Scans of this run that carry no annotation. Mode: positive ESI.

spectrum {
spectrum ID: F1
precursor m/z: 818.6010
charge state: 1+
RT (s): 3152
184.033 = 1.00
677.629 = 0.39
759.592 = 0.27
633.659 = 0.14
635.578 = 0.06
}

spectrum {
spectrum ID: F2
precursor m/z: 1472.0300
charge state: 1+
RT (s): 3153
766.709 = 1.00
706.647 = 0.82
889.663 = 0.16
780.733 = 0.07
777.866 = 0.07
720.614 = 0.06
690.722 = 0.06
782.398 = 0.06
950.753 = 0.06
716.726 = 0.05
1272.412 = 0.05
904.481 = 0.04
}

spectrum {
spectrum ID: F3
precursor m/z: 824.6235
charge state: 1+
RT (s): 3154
766.620 = 1.00
183.979 = 0.60
806.607 = 0.39
765.651 = 0.36
639.566 = 0.20
683.659 = 0.14
761.692 = 0.13
764.616 = 0.12
807.654 = 0.11
185.051 = 0.11
742.705 = 0.08
262.056 = 0.07
781.793 = 0.07
475.350 = 0.05
743.721 = 0.05
627.629 = 0.05
780.825 = 0.05
641.554 = 0.05
682.694 = 0.05
725.457 = 0.04
640.380 = 0.04
}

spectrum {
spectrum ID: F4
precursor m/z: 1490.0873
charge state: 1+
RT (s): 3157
732.611 = 1.00
758.603 = 0.96
784.727 = 0.39
706.580 = 0.26
759.720 = 0.12
941.696 = 0.11
798.852 = 0.11
942.807 = 0.11
746.714 = 0.10
731.720 = 0.09
1431.107 = 0.09
772.635 = 0.07
720.745 = 0.07
915.755 = 0.04
}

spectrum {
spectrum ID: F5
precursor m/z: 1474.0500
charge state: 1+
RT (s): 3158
716.647 = 1.00
758.632 = 0.65
706.807 = 0.29
768.761 = 0.25
784.743 = 0.24
766.628 = 0.22
767.675 = 0.18
742.661 = 0.15
707.778 = 0.10
731.853 = 0.09
690.667 = 0.09
772.632 = 0.09
1050.042 = 0.09
782.761 = 0.09
1415.255 = 0.07
967.772 = 0.06
781.690 = 0.06
883.214 = 0.06
678.574 = 0.06
944.798 = 0.06
727.253 = 0.05
753.734 = 0.05
}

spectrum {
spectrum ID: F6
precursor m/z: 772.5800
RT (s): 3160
729.546 = 1.00
184.028 = 0.94
631.595 = 0.20
728.690 = 0.12
649.677 = 0.09
730.268 = 0.06
386.284 = 0.05
}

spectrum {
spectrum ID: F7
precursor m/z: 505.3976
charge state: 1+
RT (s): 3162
487.551 = 1.00
460.307 = 0.70
283.003 = 0.56
281.264 = 0.37
488.466 = 0.35
417.156 = 0.25
442.505 = 0.24
445.465 = 0.18
469.495 = 0.15
282.220 = 0.13
446.545 = 0.12
365.407 = 0.12
427.316 = 0.11
223.143 = 0.11
296.225 = 0.10
174.112 = 0.09
463.221 = 0.08
489.135 = 0.07
404.344 = 0.07
251.304 = 0.07
184.966 = 0.07
486.537 = 0.07
}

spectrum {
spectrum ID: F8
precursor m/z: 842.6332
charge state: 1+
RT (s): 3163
657.649 = 1.00
784.675 = 0.94
783.672 = 0.19
824.671 = 0.18
782.714 = 0.14
656.652 = 0.14
184.033 = 0.10
655.671 = 0.10
701.683 = 0.07
}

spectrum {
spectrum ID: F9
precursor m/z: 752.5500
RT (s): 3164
365.266 = 1.00
391.279 = 0.89
364.279 = 0.74
734.613 = 0.67
390.296 = 0.62
392.278 = 0.53
388.284 = 0.52
366.257 = 0.49
611.594 = 0.39
389.319 = 0.37
387.305 = 0.27
362.266 = 0.20
363.269 = 0.16
583.532 = 0.15
361.287 = 0.14
733.624 = 0.10
610.587 = 0.04
}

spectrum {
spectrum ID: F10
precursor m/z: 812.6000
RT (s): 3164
183.986 = 1.00
627.590 = 0.87
184.988 = 0.22
753.587 = 0.06
185.968 = 0.06
}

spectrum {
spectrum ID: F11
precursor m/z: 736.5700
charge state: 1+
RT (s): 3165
184.072 = 1.00
185.076 = 0.25
186.077 = 0.11
}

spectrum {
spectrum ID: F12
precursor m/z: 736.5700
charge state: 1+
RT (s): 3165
183.994 = 1.00
184.986 = 0.27
186.000 = 0.11
}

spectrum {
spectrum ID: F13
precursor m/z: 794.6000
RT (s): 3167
184.000 = 1.00
735.544 = 0.19
184.985 = 0.12
653.595 = 0.05
611.572 = 0.05
}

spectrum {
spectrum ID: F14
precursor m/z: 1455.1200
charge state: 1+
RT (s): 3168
721.687 = 1.00
734.674 = 0.98
735.664 = 0.87
720.666 = 0.85
748.717 = 0.20
736.568 = 0.19
719.943 = 0.18
749.791 = 0.18
1395.977 = 0.11
917.995 = 0.07
918.880 = 0.07
737.708 = 0.04
}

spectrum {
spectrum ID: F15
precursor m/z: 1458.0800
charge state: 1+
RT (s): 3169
692.649 = 1.00
766.671 = 0.80
768.841 = 0.46
716.571 = 0.41
706.713 = 0.40
742.688 = 0.37
735.730 = 0.26
723.459 = 0.25
875.885 = 0.20
721.577 = 0.17
919.677 = 0.15
691.713 = 0.13
738.686 = 0.13
690.520 = 0.13
722.668 = 0.12
1027.912 = 0.11
734.625 = 0.11
1397.077 = 0.10
726.558 = 0.09
1186.096 = 0.09
653.788 = 0.09
949.714 = 0.08
}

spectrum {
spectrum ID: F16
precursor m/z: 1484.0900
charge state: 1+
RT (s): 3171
768.642 = 1.00
718.692 = 0.89
766.753 = 0.82
748.780 = 0.53
750.766 = 0.50
736.729 = 0.43
716.781 = 0.40
747.746 = 0.35
735.690 = 0.29
767.737 = 0.27
717.678 = 0.21
1426.839 = 0.15
753.703 = 0.14
764.221 = 0.13
931.726 = 0.13
512.618 = 0.13
732.626 = 0.12
737.828 = 0.12
749.890 = 0.10
901.848 = 0.09
734.696 = 0.09
951.858 = 0.09
}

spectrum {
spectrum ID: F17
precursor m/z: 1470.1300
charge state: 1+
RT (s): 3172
735.648 = 1.00
734.701 = 0.63
736.630 = 0.55
749.696 = 0.16
750.676 = 0.09
748.664 = 0.08
918.755 = 0.07
1411.203 = 0.07
919.722 = 0.04
}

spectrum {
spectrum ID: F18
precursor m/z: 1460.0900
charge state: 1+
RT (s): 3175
768.716 = 1.00
718.457 = 0.56
692.621 = 0.50
1400.951 = 0.37
732.784 = 0.19
756.720 = 0.17
909.722 = 0.16
951.820 = 0.14
875.888 = 0.13
743.559 = 0.12
730.946 = 0.12
551.683 = 0.12
858.576 = 0.11
742.873 = 0.11
728.576 = 0.10
836.487 = 0.09
694.614 = 0.09
914.550 = 0.06
1400.181 = 0.05
696.450 = 0.05
706.950 = 0.04
308.081 = 0.04
}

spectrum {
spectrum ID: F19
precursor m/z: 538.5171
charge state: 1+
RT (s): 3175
149.044 = 1.00
301.058 = 0.99
299.060 = 0.78
281.050 = 0.71
283.047 = 0.63
417.033 = 0.52
300.061 = 0.38
346.973 = 0.35
184.072 = 0.32
282.050 = 0.27
151.041 = 0.26
264.268 = 0.21
167.055 = 0.19
361.025 = 0.18
344.972 = 0.15
221.082 = 0.13
169.051 = 0.12
223.063 = 0.09
150.043 = 0.09
343.015 = 0.09
225.043 = 0.08
415.035 = 0.07
}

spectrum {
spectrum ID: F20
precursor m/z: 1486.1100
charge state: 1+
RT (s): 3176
184.072 = 1.00
1157.753 = 0.11
1184.530 = 0.10
1298.667 = 0.07
920.111 = 0.06
838.710 = 0.06
766.582 = 0.06
1050.327 = 0.06
1157.960 = 0.06
321.716 = 0.05
292.045 = 0.05
586.959 = 0.05
583.509 = 0.05
873.693 = 0.05
152.950 = 0.05
943.216 = 0.05
1173.405 = 0.05
236.762 = 0.05
229.780 = 0.04
}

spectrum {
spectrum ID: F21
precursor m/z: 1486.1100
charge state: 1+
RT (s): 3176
718.728 = 1.00
768.806 = 0.90
720.692 = 0.54
1119.423 = 0.47
751.849 = 0.38
752.672 = 0.33
1212.293 = 0.30
769.581 = 0.28
766.775 = 0.24
901.808 = 0.23
770.810 = 0.22
754.722 = 0.22
748.732 = 0.21
732.660 = 0.21
735.931 = 0.21
744.906 = 0.20
749.871 = 0.19
1121.099 = 0.17
1468.046 = 0.16
951.903 = 0.15
569.451 = 0.15
692.621 = 0.15
}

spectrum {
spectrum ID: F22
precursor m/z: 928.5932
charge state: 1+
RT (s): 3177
910.905 = 1.00
586.560 = 0.36
734.736 = 0.34
872.877 = 0.28
504.515 = 0.27
787.575 = 0.25
687.920 = 0.25
808.236 = 0.22
638.664 = 0.21
900.960 = 0.20
912.430 = 0.19
562.279 = 0.18
692.668 = 0.18
716.617 = 0.18
664.496 = 0.17
740.668 = 0.17
883.239 = 0.17
609.441 = 0.16
788.695 = 0.14
595.400 = 0.13
550.522 = 0.13
298.933 = 0.11
}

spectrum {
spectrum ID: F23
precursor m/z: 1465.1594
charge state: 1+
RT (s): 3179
917.687 = 1.00
734.615 = 0.72
731.647 = 0.61
748.626 = 0.07
}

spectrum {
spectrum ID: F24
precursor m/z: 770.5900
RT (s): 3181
184.042 = 1.00
185.029 = 0.25
727.558 = 0.15
186.022 = 0.10
711.537 = 0.10
629.691 = 0.07
}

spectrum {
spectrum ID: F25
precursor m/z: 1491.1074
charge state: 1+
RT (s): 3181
758.626 = 1.00
734.590 = 0.66
757.634 = 0.51
756.643 = 0.31
748.628 = 0.12
772.635 = 0.11
698.565 = 0.09
574.552 = 0.06
699.540 = 0.06
941.683 = 0.05
573.516 = 0.05
1433.244 = 0.05
749.661 = 0.05
917.679 = 0.05
697.575 = 0.05
}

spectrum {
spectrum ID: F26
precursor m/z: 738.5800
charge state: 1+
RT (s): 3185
184.072 = 1.00
186.077 = 0.48
185.076 = 0.44
187.080 = 0.11
}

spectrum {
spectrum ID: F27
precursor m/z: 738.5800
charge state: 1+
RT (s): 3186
184.010 = 1.00
185.991 = 0.51
185.015 = 0.50
679.560 = 0.16
187.021 = 0.16
}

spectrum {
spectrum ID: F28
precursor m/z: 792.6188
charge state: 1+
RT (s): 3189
734.654 = 1.00
651.635 = 0.83
184.067 = 0.36
607.694 = 0.07
733.620 = 0.04
}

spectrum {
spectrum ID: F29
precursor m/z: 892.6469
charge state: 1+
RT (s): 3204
707.666 = 1.00
834.659 = 0.54
756.740 = 0.40
874.625 = 0.32
707.026 = 0.19
832.595 = 0.18
674.533 = 0.16
875.639 = 0.16
833.525 = 0.14
456.156 = 0.14
757.781 = 0.12
847.742 = 0.11
734.652 = 0.09
184.053 = 0.09
636.807 = 0.09
490.373 = 0.09
748.735 = 0.08
805.466 = 0.08
803.609 = 0.08
829.752 = 0.07
811.870 = 0.07
804.618 = 0.07
}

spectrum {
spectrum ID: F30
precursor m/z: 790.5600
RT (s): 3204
184.072 = 1.00
649.514 = 0.14
731.494 = 0.11
605.547 = 0.09
164.008 = 0.06
607.503 = 0.05
790.570 = 0.04
}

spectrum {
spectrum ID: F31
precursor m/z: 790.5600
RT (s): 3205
605.615 = 1.00
649.608 = 0.22
731.599 = 0.22
184.026 = 0.10
747.651 = 0.09
606.315 = 0.05
}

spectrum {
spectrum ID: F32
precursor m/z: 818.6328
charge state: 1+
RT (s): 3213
677.578 = 1.00
760.651 = 0.45
633.580 = 0.13
184.000 = 0.10
759.576 = 0.07
758.616 = 0.06
}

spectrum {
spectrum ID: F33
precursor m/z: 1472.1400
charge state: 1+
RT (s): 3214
184.072 = 1.00
185.076 = 0.22
186.077 = 0.12
124.999 = 0.09
}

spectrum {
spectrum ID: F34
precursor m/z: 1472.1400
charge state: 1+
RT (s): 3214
736.657 = 1.00
737.660 = 0.89
735.663 = 0.85
738.644 = 0.29
734.637 = 0.27
750.649 = 0.17
751.646 = 0.12
749.746 = 0.11
1413.238 = 0.08
919.869 = 0.08
752.706 = 0.05
920.766 = 0.04
}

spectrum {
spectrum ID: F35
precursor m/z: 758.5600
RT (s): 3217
698.551 = 1.00
699.508 = 0.56
184.029 = 0.29
697.727 = 0.12
574.544 = 0.12
575.552 = 0.06
}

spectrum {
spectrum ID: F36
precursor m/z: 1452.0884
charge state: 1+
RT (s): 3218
718.637 = 1.00
734.711 = 0.67
748.599 = 0.15
1393.347 = 0.15
717.578 = 0.11
732.695 = 0.11
735.621 = 0.10
917.773 = 0.07
716.777 = 0.05
760.686 = 0.05
901.758 = 0.05
}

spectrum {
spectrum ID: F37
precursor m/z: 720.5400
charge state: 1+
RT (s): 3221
579.582 = 1.00
184.012 = 0.30
551.558 = 0.24
578.637 = 0.15
577.583 = 0.09
}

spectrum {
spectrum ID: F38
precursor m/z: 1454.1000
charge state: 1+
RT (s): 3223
734.663 = 1.00
720.630 = 0.74
719.699 = 0.37
718.818 = 0.19
735.617 = 0.17
748.714 = 0.12
1395.198 = 0.10
917.807 = 0.08
736.663 = 0.07
903.732 = 0.07
}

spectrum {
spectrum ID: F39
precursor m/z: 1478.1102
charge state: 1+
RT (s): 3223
745.681 = 1.00
744.667 = 0.83
734.615 = 0.63
735.706 = 0.60
719.658 = 0.21
718.761 = 0.20
758.753 = 0.12
1420.281 = 0.11
749.720 = 0.11
761.734 = 0.11
1112.657 = 0.10
918.717 = 0.10
760.785 = 0.09
759.851 = 0.08
917.719 = 0.08
748.741 = 0.08
}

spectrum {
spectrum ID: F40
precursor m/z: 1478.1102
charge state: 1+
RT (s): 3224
744.678 = 1.00
734.692 = 0.58
718.629 = 0.21
758.705 = 0.14
748.668 = 0.12
760.736 = 0.11
917.693 = 0.09
743.760 = 0.07
1419.287 = 0.06
}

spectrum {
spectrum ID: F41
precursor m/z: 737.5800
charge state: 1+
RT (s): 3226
184.068 = 1.00
185.052 = 0.42
186.057 = 0.35
187.072 = 0.05
}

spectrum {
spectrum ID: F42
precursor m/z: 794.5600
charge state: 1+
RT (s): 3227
653.603 = 1.00
652.660 = 0.12
184.016 = 0.10
654.285 = 0.04
}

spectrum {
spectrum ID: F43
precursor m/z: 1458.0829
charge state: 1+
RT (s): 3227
737.714 = 1.00
680.531 = 0.38
1412.092 = 0.29
698.017 = 0.29
783.616 = 0.24
1414.182 = 0.24
787.847 = 0.23
698.702 = 0.21
738.513 = 0.20
735.556 = 0.20
736.693 = 0.16
1399.264 = 0.16
1372.053 = 0.15
740.685 = 0.13
750.535 = 0.13
858.619 = 0.12
1340.136 = 0.11
846.734 = 0.10
722.588 = 0.08
734.895 = 0.07
321.166 = 0.07
724.650 = 0.06
}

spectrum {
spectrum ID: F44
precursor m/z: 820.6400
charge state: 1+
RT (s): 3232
679.613 = 1.00
183.965 = 0.91
762.661 = 0.42
651.672 = 0.40
761.572 = 0.17
802.716 = 0.13
678.646 = 0.12
478.401 = 0.09
635.641 = 0.08
564.304 = 0.08
749.716 = 0.07
760.670 = 0.07
677.722 = 0.06
782.636 = 0.04
}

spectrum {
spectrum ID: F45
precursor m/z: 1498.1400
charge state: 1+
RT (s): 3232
184.072 = 1.00
185.076 = 0.21
186.077 = 0.11
124.999 = 0.05
}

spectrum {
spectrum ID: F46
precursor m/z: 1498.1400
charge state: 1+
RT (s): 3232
762.657 = 1.00
736.618 = 0.96
763.676 = 0.72
761.669 = 0.68
737.639 = 0.67
735.668 = 0.52
760.664 = 0.28
764.707 = 0.27
738.682 = 0.23
734.748 = 0.22
1439.385 = 0.22
776.648 = 0.19
750.672 = 0.15
775.740 = 0.15
777.661 = 0.13
751.744 = 0.10
749.738 = 0.09
748.670 = 0.05
774.716 = 0.05
778.728 = 0.05
947.921 = 0.04
920.729 = 0.04
}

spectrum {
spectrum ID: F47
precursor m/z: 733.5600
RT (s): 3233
684.264 = 1.00
184.023 = 0.82
185.028 = 0.13
683.407 = 0.12
238.117 = 0.06
237.153 = 0.06
}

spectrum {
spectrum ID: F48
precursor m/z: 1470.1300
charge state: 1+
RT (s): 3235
735.627 = 1.00
734.574 = 0.59
736.626 = 0.53
749.628 = 0.16
750.632 = 0.08
748.622 = 0.08
1411.179 = 0.06
919.698 = 0.05
918.679 = 0.04
}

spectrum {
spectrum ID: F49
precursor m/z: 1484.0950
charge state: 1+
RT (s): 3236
750.783 = 1.00
734.709 = 0.55
748.776 = 0.47
735.785 = 0.35
736.695 = 0.32
749.701 = 0.21
762.669 = 0.16
760.753 = 0.15
1029.818 = 0.11
918.595 = 0.09
723.723 = 0.08
1368.295 = 0.08
512.533 = 0.07
1441.138 = 0.07
506.362 = 0.07
751.598 = 0.06
945.759 = 0.05
1425.339 = 0.05
}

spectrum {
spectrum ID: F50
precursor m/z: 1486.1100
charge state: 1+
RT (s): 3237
735.703 = 1.00
1032.720 = 0.62
751.606 = 0.59
750.819 = 0.55
782.534 = 0.49
744.732 = 0.46
651.467 = 0.37
1343.752 = 0.36
757.749 = 0.32
899.387 = 0.30
736.753 = 0.27
734.719 = 0.26
763.514 = 0.25
1342.561 = 0.24
718.850 = 0.24
762.641 = 0.23
1136.964 = 0.22
768.769 = 0.22
764.761 = 0.21
780.716 = 0.20
723.762 = 0.18
478.546 = 0.18
}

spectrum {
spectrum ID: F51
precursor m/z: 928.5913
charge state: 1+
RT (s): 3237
782.608 = 1.00
910.719 = 0.42
710.575 = 0.34
868.655 = 0.27
761.698 = 0.22
604.582 = 0.18
745.833 = 0.16
723.742 = 0.16
872.645 = 0.15
370.252 = 0.13
586.761 = 0.12
829.019 = 0.12
884.685 = 0.12
887.206 = 0.12
533.008 = 0.11
804.532 = 0.11
657.382 = 0.11
892.932 = 0.10
611.453 = 0.10
876.866 = 0.09
838.640 = 0.09
602.748 = 0.09
}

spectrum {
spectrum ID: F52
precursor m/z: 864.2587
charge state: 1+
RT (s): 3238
184.072 = 1.00
355.068 = 0.22
104.107 = 0.17
146.981 = 0.15
185.076 = 0.14
599.499 = 0.12
359.031 = 0.10
723.494 = 0.09
237.078 = 0.08
207.996 = 0.07
299.060 = 0.07
285.008 = 0.06
641.926 = 0.05
782.560 = 0.05
147.051 = 0.05
237.917 = 0.04
341.809 = 0.04
173.937 = 0.04
178.207 = 0.04
}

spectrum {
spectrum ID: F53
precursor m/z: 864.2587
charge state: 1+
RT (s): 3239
355.051 = 1.00
815.140 = 0.87
829.208 = 0.31
503.137 = 0.27
782.668 = 0.25
429.132 = 0.25
445.117 = 0.22
371.109 = 0.18
577.137 = 0.16
280.990 = 0.16
341.075 = 0.11
519.182 = 0.11
355.721 = 0.07
266.979 = 0.06
593.194 = 0.06
}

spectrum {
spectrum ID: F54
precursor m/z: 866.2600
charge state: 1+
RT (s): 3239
817.182 = 1.00
355.102 = 0.48
357.068 = 0.43
831.394 = 0.32
356.090 = 0.30
505.141 = 0.21
579.172 = 0.14
431.099 = 0.12
503.164 = 0.11
504.181 = 0.10
429.099 = 0.10
281.141 = 0.09
371.115 = 0.09
447.202 = 0.09
373.035 = 0.09
445.154 = 0.08
446.153 = 0.07
783.715 = 0.07
784.707 = 0.06
681.826 = 0.06
430.205 = 0.06
372.073 = 0.06
}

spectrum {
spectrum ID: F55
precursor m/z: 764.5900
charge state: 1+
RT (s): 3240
184.072 = 1.00
185.076 = 0.40
186.077 = 0.39
187.080 = 0.09
}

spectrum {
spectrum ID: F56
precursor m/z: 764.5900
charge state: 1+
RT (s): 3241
183.983 = 1.00
185.018 = 0.49
186.009 = 0.44
623.574 = 0.12
186.975 = 0.11
705.621 = 0.09
721.585 = 0.07
746.607 = 0.05
}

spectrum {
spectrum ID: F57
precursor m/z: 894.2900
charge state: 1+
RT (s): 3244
355.129 = 1.00
817.319 = 0.92
357.000 = 0.80
356.053 = 0.45
831.367 = 0.35
505.101 = 0.34
431.168 = 0.23
447.106 = 0.21
503.130 = 0.20
373.148 = 0.19
579.094 = 0.18
371.210 = 0.18
341.093 = 0.18
429.183 = 0.17
430.067 = 0.16
280.974 = 0.14
372.266 = 0.14
267.080 = 0.13
445.156 = 0.12
268.974 = 0.11
282.068 = 0.11
504.114 = 0.10
}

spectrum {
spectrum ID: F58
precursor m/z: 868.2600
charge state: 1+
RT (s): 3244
819.278 = 1.00
357.079 = 0.57
833.265 = 0.41
356.025 = 0.40
355.079 = 0.35
818.516 = 0.26
359.082 = 0.18
358.135 = 0.18
447.206 = 0.16
507.218 = 0.14
373.100 = 0.12
505.207 = 0.12
581.262 = 0.12
431.127 = 0.11
430.154 = 0.10
283.045 = 0.10
446.156 = 0.10
433.129 = 0.09
580.245 = 0.09
579.216 = 0.08
782.680 = 0.08
817.346 = 0.07
}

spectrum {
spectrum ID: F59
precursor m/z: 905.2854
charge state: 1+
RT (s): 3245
887.721 = 1.00
844.638 = 0.72
886.821 = 0.57
860.708 = 0.46
638.201 = 0.41
847.744 = 0.40
846.669 = 0.36
776.625 = 0.36
829.796 = 0.35
760.770 = 0.35
478.561 = 0.29
845.765 = 0.29
649.455 = 0.23
823.981 = 0.22
858.517 = 0.22
719.969 = 0.21
352.929 = 0.21
667.468 = 0.19
736.574 = 0.19
608.011 = 0.19
787.876 = 0.19
859.982 = 0.19
}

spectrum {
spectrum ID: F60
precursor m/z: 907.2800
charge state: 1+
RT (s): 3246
889.764 = 1.00
429.063 = 0.49
713.285 = 0.41
835.579 = 0.36
356.162 = 0.33
848.514 = 0.30
430.112 = 0.30
847.684 = 0.29
862.488 = 0.28
843.871 = 0.28
825.955 = 0.27
355.118 = 0.26
491.263 = 0.25
890.660 = 0.24
888.849 = 0.23
790.614 = 0.22
724.735 = 0.20
846.963 = 0.20
747.522 = 0.19
624.109 = 0.18
797.603 = 0.18
629.654 = 0.18
}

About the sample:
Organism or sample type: Mus musculus
MS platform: LTQ Orbitrap Velos
Preparation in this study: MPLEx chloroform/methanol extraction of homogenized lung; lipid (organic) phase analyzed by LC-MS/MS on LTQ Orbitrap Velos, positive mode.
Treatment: mock infection (PBS)
Method: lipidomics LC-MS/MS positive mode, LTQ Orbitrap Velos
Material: lung
Time: 1 days
Data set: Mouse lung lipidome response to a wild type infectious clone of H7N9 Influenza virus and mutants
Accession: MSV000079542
